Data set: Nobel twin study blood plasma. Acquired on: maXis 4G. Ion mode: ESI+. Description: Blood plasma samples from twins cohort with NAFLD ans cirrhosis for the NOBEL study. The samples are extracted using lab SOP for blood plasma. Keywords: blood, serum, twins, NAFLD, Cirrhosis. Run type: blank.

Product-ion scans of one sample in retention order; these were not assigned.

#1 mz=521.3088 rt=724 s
**strong** 521.306
**medium** 459.307 284.050 256.904 253.108 243.084 242.962 184.891 138.011 125.037

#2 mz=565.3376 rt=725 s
**strong** 565.336
**medium** 562.594 497.234 465.149 292.202 206.137 199.212 190.910 151.151 138.077

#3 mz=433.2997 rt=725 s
**strong** 433.293 267.093 232.999 229.996 214.986 184.071 182.977 179.002 144.072 125.000

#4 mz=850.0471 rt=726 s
**strong** 808.000
**medium** 850.055 808.997 184.073
**weak** 810.015 675.980 245.939

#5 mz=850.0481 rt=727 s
**strong** 850.042 809.004 808.000
**medium** 675.982 371.105 319.929 245.939 227.925 184.075
**weak** 379.039

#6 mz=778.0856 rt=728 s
**strong** 736.041 693.997 184.074
**medium** 778.094 775.617 774.605 694.986 561.964 449.963 243.944

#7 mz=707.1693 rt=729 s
**strong** 707.177 622.026 184.074
**medium** 703.569 579.977 371.101 358.074 299.062 283.037 241.946

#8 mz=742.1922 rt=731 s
**strong** 299.061 281.054 225.042 184.075
**medium** 373.079 344.977 301.053 300.068 149.048 147.068

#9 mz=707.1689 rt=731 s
**strong** 707.167 579.984 184.076
**medium** 664.089 622.030 579.936 372.110 371.100 267.016 227.046

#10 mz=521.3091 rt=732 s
**strong** 521.309 223.065
**medium** 472.058 455.758 453.765 299.059 281.284 232.858 190.901 178.881

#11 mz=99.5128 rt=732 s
**strong** 98.007 97.010 89.004 88.005
**medium** 96.011 87.006 83.997 79.001

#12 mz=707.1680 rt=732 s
**strong** 707.169 184.072
**medium** 579.978 372.107 357.075 356.079 355.079 300.058 223.062 207.033
